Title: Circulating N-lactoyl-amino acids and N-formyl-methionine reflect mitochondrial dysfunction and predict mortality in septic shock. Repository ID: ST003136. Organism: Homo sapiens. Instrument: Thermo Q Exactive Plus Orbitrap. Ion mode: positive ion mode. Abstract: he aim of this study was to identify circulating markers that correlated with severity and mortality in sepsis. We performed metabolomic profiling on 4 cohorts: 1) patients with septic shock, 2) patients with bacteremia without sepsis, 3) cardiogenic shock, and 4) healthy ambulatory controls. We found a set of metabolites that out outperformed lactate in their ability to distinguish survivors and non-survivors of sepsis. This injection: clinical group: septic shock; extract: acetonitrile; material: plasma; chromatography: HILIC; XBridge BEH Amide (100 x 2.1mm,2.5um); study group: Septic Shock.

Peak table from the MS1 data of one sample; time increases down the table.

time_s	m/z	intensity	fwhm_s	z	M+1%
84	74.060	1.0e6	5	-	-
84	125.071	2.8e5	5	-	-
85	72.081	1.8e6	4	-	-
85	86.096	1.0e6	5	-	-
87	412.052	1.8e6	3	-	-
87	125.015	1.7e6	3	-	-
87	279.159	1.3e6	6	-	-
87	299.258	1.1e6	5	-	-
87	297.242	8.8e5	5	-	-
87	271.227	7.8e5	3	-	-
87	93.070	7.2e5	5	-	-
87	470.106	7.0e5	5	-	-
87	253.216	6.1e5	5	-	-
87	142.123	5.0e5	6	-	-
87	141.091	2.4e5	6	-	-
87	129.091	2.1e5	5	-	-
88	543.165	1.5e6	6	-	-
88	581.239	1.5e6	5	-	-
88	110.060	1.2e6	5	-	-
88	182.081	1.2e6	7	-	-
88	80.049	9.9e5	21	-	-
88	131.107	7.6e5	6	-	-
88	283.108	6.9e5	5	-	-
88	453.078	6.8e5	7	-	-
88	485.359	6.0e5	5	-	-
88	226.099	5.7e5	6	-	-
88	816.589	5.6e5	6	-	-
88	183.102	4.6e5	5	-	-
88	227.164	4.3e5	5	-	-
88	128.107	2.1e5	6	-	-
89	279.064	1.6e6	6	-	-
89	790.574	1.3e6	5	1	49
89	830.568	9.3e5	6	-	-
89	149.117	7.6e5	6	-	-
89	243.183	7.5e5	8	2	44
89	848.653	4.1e5	7	-	-
89	92.843	3.3e5	6	-	-
89	410.163	3.1e5	6	-	-
89	209.073	3.1e5	7	-	-
90	89.841	1.6e6	6	-	-
90	822.636	1.3e6	6	1	51
90	106.295	1.1e6	7	-	-
90	804.554	1.0e6	5	1	36
90	89.728	9.8e5	6	-	-
90	423.172	9.3e5	13	-	-
90	89.952	7.5e5	6	-	-
90	88.287	7.1e5	6	-	-
90	820.584	6.0e5	5	-	-
90	463.142	5.7e5	9	-	-
90	871.350	4.5e5	6	-	-
90	112.112	4.3e5	6	-	-
90	764.557	3.9e5	7	-	-
90	873.346	3.8e5	6	-	-
90	156.138	3.8e5	7	-	-
90	106.794	3.6e5	6	-	-
90	822.599	3.3e5	6	-	-
91	796.584	1.4e6	8	1	58
91	90.176	1.4e6	8	-	-
91	124.999	7.7e5	5	-	-
91	754.538	7.5e5	8	1	48
91	333.319	6.9e5	7	-	-
91	792.553	6.3e5	7	1	52
91	750.544	6.3e5	8	1	55
91	319.140	5.8e5	6	-	-
91	748.528	5.6e5	5	-	-
91	98.984	5.0e5	8	-	-
91	465.140	3.8e5	7	-	-
91	86.726	3.8e5	6	-	-
92	332.316	1.6e6	7	-	-
92	87.286	1.5e6	7	-	-
92	214.053	2.6e5	8	-	-
92	850.667	2.5e5	10	-	-
94	768.554	1.5e6	8	1	58
94	242.094	1.3e6	9	-	-
94	774.598	1.2e6	7	1	45
94	764.522	1.2e6	7	1	42
94	181.026	7.4e5	6	-	-
94	752.558	7.0e5	6	-	-
94	770.567	7.0e5	7	-	-
94	431.316	6.6e5	7	-	-
94	766.538	6.2e5	7	1	34
94	459.174	5.1e5	5	-	-
94	135.101	4.9e5	17	-	-
94	724.528	4.7e5	7	-	-
94	84.730	4.6e5	5	-	-
94	189.639	3.8e5	7	2	38
94	198.052	3.7e5	5	-	-
94	87.621	3.7e5	6	-	-
94	244.091	3.7e5	9	-	-
94	84.171	3.4e5	5	-	-
94	794.568	3.0e5	9	-	-
94	778.539	2.8e5	6	-	-
95	706.537	1.6e6	6	1	41
95	746.568	1.5e6	7	1	40
95	716.523	1.1e6	5	1	41
95	740.522	9.4e5	6	1	39
95	389.210	9.3e5	5	-	-
95	81.393	8.8e5	6	-	-
95	246.152	7.8e5	5	-	-
95	169.133	7.2e5	9	-	-
95	742.538	7.1e5	6	1	51
95	718.574	6.9e5	7	-	-
95	772.619	6.4e5	10	1	42
95	193.143	6.4e5	3	-	-
95	704.522	6.4e5	6	-	-
95	194.139	4.3e5	5	-	-
95	244.137	3.7e5	5	-	-
95	81.504	3.6e5	5	-	-
95	196.144	3.5e5	7	-	-
95	720.552	3.4e5	6	-	-
95	90.289	2.8e5	6	-	-
95	81.617	2.1e5	5	-	-
95	100.112	1.5e5	8	-	-
96	254.094	1.7e6	3	-	-
96	774.563	8.8e5	5	1	49
96	159.102	6.5e5	5	-	-
96	776.579	5.3e5	5	1	51
96	256.191	4.8e5	5	-	-
96	718.536	4.7e5	5	-	-
96	256.091	4.0e5	5	-	-
96	175.086	3.6e5	12	-	-
96	86.096	3.1e5	5	-	-
96	130.065	2.6e5	14	-	-
96	720.585	2.4e5	8	-	-
96	221.153	2.2e5	6	-	-
97	464.386	1.8e6	5	-	-
97	359.142	1.7e6	8	1	21
97	422.326	1.7e6	3	1	36
97	904.590	1.7e6	5	1	58
97	809.651	1.6e6	5	1	46
97	149.023	1.3e6	6	-	-
97	757.621	1.3e6	5	-	-
97	785.648	1.2e6	6	-	-
97	689.559	1.2e6	5	1	34
97	673.527	1.2e6	3	1	29
97	727.574	1.1e6	3	-	-
97	430.243	1.1e6	5	-	-
97	448.341	1.1e6	3	1	48
97	627.534	1.0e6	5	1	48
97	414.358	9.6e5	3	-	-
97	441.094	8.9e5	5	-	-
97	412.342	8.6e5	3	1	29
97	77.949	8.5e5	3	-	-
97	218.121	7.4e5	6	-	-
97	329.232	7.3e5	5	-	-
97	440.373	6.6e5	3	-	-
97	402.178	6.2e5	3	-	-
97	783.635	5.7e5	6	-	-
97	98.984	5.4e5	6	-	-
97	386.326	5.4e5	5	-	-
97	279.159	5.4e5	5	-	-
97	453.377	5.0e5	5	-	-
97	85.028	4.1e5	7	-	-
97	387.137	3.8e5	5	-	-
97	410.327	3.7e5	5	-	-
97	887.564	3.7e5	3	1	50
97	230.248	3.6e5	3	-	-
97	755.605	3.5e5	3	-	-
97	78.285	3.5e5	5	-	-
97	603.534	3.4e5	6	-	-
97	78.061	3.3e5	3	-	-
97	239.164	3.3e5	8	-	-
97	880.590	3.2e5	5	-	-
97	807.634	2.8e5	3	-	-
97	781.621	2.8e5	5	-	-
97	416.228	2.4e5	6	-	-
97	902.574	2.4e5	5	-	-
97	319.191	2.3e5	5	-	-
97	178.032	2.3e5	5	-	-
97	167.107	2.3e5	8	-	-
97	81.064	2.0e5	5	-	-
98	391.163	7.1e5	5	-	-
98	496.148	5.0e5	5	-	-
98	384.311	4.2e5	5	-	-
98	464.283	2.6e5	7	-	-
98	117.091	2.2e5	10	-	-
98	461.148	2.1e5	5	-	-
98	313.237	1.8e5	7	-	-
99	377.183	1.1e6	8	-	-
99	463.164	1.0e6	6	-	-
99	445.175	7.4e5	5	-	-
99	407.073	5.4e5	6	-	-
99	816.622	3.5e5	7	1	40
99	585.375	2.9e5	16	-	-
99	484.224	2.5e5	5	-	-
99	300.134	2.3e5	15	-	-
99	166.053	2.1e5	5	-	-
99	479.138	2.0e5	5	-	-
99	818.637	2.0e5	6	-	-
99	506.361	1.2e5	8	-	-
101	394.295	1.1e6	7	-	-
101	184.060	1.0e6	7	1	12
101	210.022	6.3e5	6	-	-
101	330.246	5.4e5	6	-	-
101	179.128	4.8e5	14	-	-
101	156.102	3.5e5	9	-	-
101	204.105	3.4e5	7	-	-
101	199.001	2.6e5	9	-	-
101	201.044	2.3e5	5	-	-
101	136.076	2.1e5	13	-	-
101	124.043	1.8e5	9	-	-
101	85.027	1.1e5	8	-	-
102	299.139	1.7e6	6	1	19
102	137.071	1.5e6	21	-	-
102	480.344	8.2e5	5	1	21
102	358.295	6.2e5	6	-	-
102	549.212	4.4e5	5	-	-
102	285.123	4.0e5	8	-	-
102	550.386	3.7e5	5	-	-
102	283.108	2.2e5	10	-	-
102	570.356	1.9e5	7	-	-
102	466.329	1.5e5	5	-	-
102	142.123	1.4e5	17	-	-
102	200.997	1.1e5	9	-	-
103	546.356	9.3e5	5	1	26
103	568.339	8.7e5	6	1	33
103	942.350	7.2e5	7	1	36
103	392.279	5.8e5	5	-	-
103	887.457	5.6e5	6	1	46
103	470.384	2.7e5	5	-	-
104	356.279	4.8e5	6	-	-
104	724.311	1.9e5	5	-	-
105	302.117	1.3e6	7	-	-
105	510.355	1.0e6	7	1	18
105	274.118	8.5e5	31	-	-
105	118.065	8.2e5	6	-	-
105	366.264	6.8e5	6	1	29
105	133.797	5.6e5	7	-	-
105	490.175	5.1e5	6	-	-
105	861.443	4.5e5	6	1	58
105	677.204	3.6e5	6	-	-
105	143.087	3.4e5	3	-	-
105	160.039	2.4e5	6	-	-
105	817.303	2.1e5	10	-	-
105	542.324	1.7e5	5	-	-
105	104.107	1.4e5	5	-	-
105	412.305	1.0e5	6	-	-
106	508.377	8.0e5	5	-	-
106	302.215	6.6e5	6	-	-
106	442.353	5.9e5	6	1	23
106	72.081	2.6e5	42	-	-
106	591.259	2.1e5	34	-	-
106	534.774	1.8e5	5	-	-
106	654.232	1.6e5	15	-	-
106	105.033	1.3e5	12	-	-
106	154.086	1.1e5	8	-	-
106	146.060	1.0e5	28	-	-
107	143.078	1.4e6	6	-	-
107	526.292	6.1e5	8	-	-
107	102.091	4.5e5	19	-	-
107	518.322	4.1e5	5	-	-
107	122.060	3.0e5	8	-	-
107	86.096	2.1e5	9	-	-
107	860.429	2.0e5	7	-	-
107	90.091	1.6e5	26	-	-
109	502.292	1.0e6	6	1	18
109	74.096	9.1e5	16	-	-
109	126.127	8.3e5	8	-	-
109	80.049	8.2e5	51	-	-
109	482.360	5.4e5	6	-	-
109	730.594	5.3e5	8	-	-
109	943.520	4.2e5	7	1	48
109	452.373	2.9e5	6	-	-
109	441.213	2.7e5	6	-	-
109	956.327	2.2e5	8	-	-
109	440.338	1.8e5	9	-	-
109	95.085	1.2e5	13	-	-
109	106.065	1.1e5	23	-	-
109	106.481	1.1e5	7	-	-
110	480.308	7.6e5	7	1	29
110	904.590	5.8e5	6	1	41
110	210.022	4.2e5	8	-	-
110	627.535	3.1e5	6	-	-
110	218.092	1.7e5	12	-	-
110	412.342	1.4e5	5	-	-
110	362.085	1.3e5	14	-	-
110	139.087	1.2e5	22	-	-
111	86.060	8.1e5	6	-	-
111	675.543	5.8e5	8	-	-
111	422.326	4.6e5	7	-	-
111	141.102	4.1e5	8	-	-
111	915.489	2.3e5	7	1	65
111	917.503	2.1e5	7	-	-
111	628.537	2.1e5	6	-	-
111	941.503	1.9e5	6	-	-
111	673.527	1.7e5	8	-	-
111	416.336	1.6e5	7	-	-
111	82.065	1.5e5	8	-	-
111	128.008	1.3e5	8	-	-
111	517.332	1.1e5	8	-	-
111	427.147	1.1e5	9	-	-
111	214.144	1.0e5	14	-	-
112	617.239	1.7e6	9	1	33
112	478.293	8.5e5	7	1	28
112	101.073	6.7e5	9	-	-
112	118.086	5.9e5	8	-	-
112	454.292	5.8e5	8	1	23
112	924.384	4.9e5	9	1	45
112	181.072	4.5e5	13	-	-
112	394.295	3.6e5	12	-	-
112	898.530	1.4e5	9	-	-
112	144.102	1.4e5	7	-	-
112	880.589	1.1e5	12	-	-
113	126.012	1.8e6	14	-	-
113	376.096	1.7e6	28	-	-
113	116.071	7.1e5	9	-	-
113	192.159	5.3e5	13	-	-
113	84.691	3.9e5	12	-	-
113	259.190	2.9e5	19	-	-
113	213.098	2.8e5	13	-	-
113	816.301	2.6e5	10	-	-
113	267.052	2.2e5	7	-	-
113	330.246	2.0e5	10	-	-
113	198.033	1.9e5	12	-	-
113	84.802	1.5e5	8	-	-
113	889.470	1.5e5	9	-	-
113	392.279	1.5e5	22	-	-
113	132.068	1.3e5	9	-	-
113	429.163	1.2e5	9	-	-
113	149.071	1.2e5	16	-	-
113	378.092	1.0e5	10	-	-
114	471.156	1.6e5	22	-	-
114	542.005	1.1e5	13	-	-
116	246.068	4.7e5	13	-	-
116	245.083	2.4e5	7	-	-
116	393.122	2.0e5	22	-	-
116	208.057	1.2e5	19	-	-
116	375.137	1.1e5	7	-	-
116	400.196	1.0e5	20	-	-
117	190.090	1.2e6	12	1	12
117	765.233	4.4e5	10	-	-
117	321.227	3.6e5	23	-	-
117	227.060	2.8e5	10	-	-
117	565.234	1.5e5	13	-	-
117	692.249	1.3e5	9	-	-
117	125.004	1.2e5	12	-	-
118	225.069	1.7e6	14	1	11
118	724.221	1.7e6	13	1	40
118	223.053	6.6e5	21	-	-
118	535.252	6.2e5	31	-	-
118	161.046	5.2e5	32	-	-
118	536.233	3.5e5	20	-	-
118	123.055	3.3e5	10	-	-
118	301.076	3.1e5	10	-	-
118	320.124	2.7e5	24	-	-
118	160.038	2.4e5	32	-	-
118	247.074	2.0e5	14	-	-
118	248.069	1.7e5	10	-	-
118	132.068	1.4e5	10	-	-
118	70.029	1.3e5	15	-	-
118	535.056	1.2e5	7	-	-
118	885.441	1.1e5	8	-	-
118	389.128	1.1e5	9	-	-
119	876.298	1.4e6	22	-	-
119	195.123	1.1e6	10	-	-
119	239.149	8.3e5	10	1	16
119	175.087	6.4e5	14	1	15
119	300.201	6.2e5	15	-	-
119	377.099	3.7e5	22	-	-
119	160.039	2.4e5	21	-	-
119	283.049	2.2e5	18	-	-
119	283.175	2.2e5	14	-	-
119	535.618	2.1e5	15	-	-
119	349.132	1.9e5	7	-	-
119	129.540	1.9e5	31	-	-
119	427.166	1.8e5	21	-	-
119	491.179	1.8e5	21	-	-
119	197.154	1.7e5	20	-	-
119	99.044	1.6e5	6	-	-
119	514.358	1.6e5	28	-	-
119	296.160	1.2e5	18	-	-
119	359.113	1.1e5	8	-	-
119	511.186	1.0e5	9	-	-
119	328.230	9.8e4	16	-	-
119	517.781	9.8e4	10	-	-
120	344.228	5.5e5	15	1	22
120	388.254	5.1e5	15	-	-
120	660.243	5.1e5	12	1	36
120	256.175	4.2e5	10	-	-
120	160.108	4.0e5	14	-	-
120	432.281	3.3e5	15	-	-
120	143.074	2.6e5	31	-	-
120	226.180	1.7e5	17	-	-
120	348.101	1.6e5	30	-	-
120	277.201	1.5e5	14	-	-
120	143.062	1.0e5	17	-	-
120	383.283	1.0e5	12	-	-
121	118.086	1.7e6	10	-	-
121	677.270	9.5e5	12	1	34
121	188.139	6.5e5	12	-	-
121	162.038	3.7e5	23	-	-
121	339.016	1.1e5	21	-	-
123	165.063	7.6e5	10	-	-
123	201.135	7.6e5	10	-	-
123	301.078	4.5e5	15	-	-
123	185.137	3.1e5	9	-	-
123	443.134	2.7e5	8	-	-
123	185.136	2.2e5	8	-	-
123	168.123	2.2e5	12	-	-
123	227.175	1.9e5	10	-	-
